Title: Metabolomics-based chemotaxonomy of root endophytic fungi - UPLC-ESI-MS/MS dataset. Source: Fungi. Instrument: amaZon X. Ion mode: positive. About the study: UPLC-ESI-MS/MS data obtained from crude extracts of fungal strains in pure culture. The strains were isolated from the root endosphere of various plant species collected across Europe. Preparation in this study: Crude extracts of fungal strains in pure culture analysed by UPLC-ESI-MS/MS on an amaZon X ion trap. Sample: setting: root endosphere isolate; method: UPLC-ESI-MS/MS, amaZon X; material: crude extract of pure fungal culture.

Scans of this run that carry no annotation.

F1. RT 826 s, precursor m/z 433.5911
417.016 (46.6);
416.118 (17.3);
415.352 (21.1);
414.358 (100.0);
396.395 (30.8);
392.350 (15.9);
387.866 (15.9);
310.132 (22.1);
301.084 (19.0);
157.053 (14.8)

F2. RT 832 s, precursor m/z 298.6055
280.241 (100.0);
268.217 (96.0);
250.764 (61.7);
245.241 (86.9);
243.147 (55.7);
240.960 (82.6);
239.181 (59.2);
228.145 (67.1);
159.180 (57.4);
135.062 (92.9)

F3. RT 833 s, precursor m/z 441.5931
423.278 (100.0);
422.399 (52.0);
405.306 (40.7);
287.146 (39.9);
235.129 (54.1);
233.142 (38.6);
215.166 (43.9);
189.104 (52.2);
173.159 (54.4);
161.121 (41.9)

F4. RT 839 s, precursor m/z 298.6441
281.147 (44.3);
279.178 (34.0);
264.022 (61.5);
256.241 (100.0);
255.147 (81.2);
239.084 (34.7);
235.084 (81.8);
211.084 (53.5);
204.115 (26.4);
193.027 (47.4)

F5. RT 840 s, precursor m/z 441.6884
425.311 (68.3);
424.289 (50.7);
423.249 (100.0);
422.309 (50.1);
399.220 (41.1);
315.164 (51.0);
283.269 (31.6);
260.998 (34.5);
185.066 (29.5);
161.091 (35.4)

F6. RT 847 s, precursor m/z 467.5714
451.307 (100.0);
450.265 (29.6);
449.231 (37.4);
448.322 (52.1);
427.196 (99.0);
423.289 (45.3);
422.261 (28.8);
421.341 (52.3);
283.137 (49.9);
239.132 (61.4)

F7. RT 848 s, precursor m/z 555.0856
538.311 (9.0);
537.336 (7.8);
535.395 (8.3);
479.315 (6.1);
478.316 (30.4);
477.302 (100.0);
297.270 (7.5);
296.309 (8.1);
283.174 (7.1);
273.072 (13.1)

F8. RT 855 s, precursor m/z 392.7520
281.142 (5.7);
279.019 (52.1);
278.304 (4.2);
260.751 (14.0);
260.122 (5.7);
259.854 (5.0);
167.008 (21.6);
149.998 (11.2);
149.025 (100.0);
113.129 (7.4)

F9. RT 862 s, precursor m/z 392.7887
281.173 (14.5);
279.017 (63.4);
278.252 (7.3);
269.178 (14.0);
268.121 (27.5);
267.085 (11.7);
261.088 (7.4);
166.965 (22.5);
149.032 (100.0);
113.106 (18.0)

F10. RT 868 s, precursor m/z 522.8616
503.930 (6.2);
477.339 (5.0);
367.097 (8.3);
322.152 (10.9);
299.362 (18.4);
298.355 (100.0);
285.972 (4.4);
272.331 (4.8);
270.270 (75.0);
221.084 (4.5)

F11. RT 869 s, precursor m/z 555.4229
538.241 (15.9);
537.227 (21.1);
536.294 (46.6);
535.312 (62.2);
509.320 (26.3);
488.355 (26.1);
487.367 (61.0);
371.169 (47.2);
298.314 (34.2);
273.051 (100.0)

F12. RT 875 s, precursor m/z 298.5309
268.323 (25.4);
253.181 (18.8);
243.209 (100.0);
238.116 (23.8);
213.928 (22.8);
207.053 (27.8);
185.116 (16.2);
146.865 (13.8);
134.956 (7.6);
111.142 (25.0)
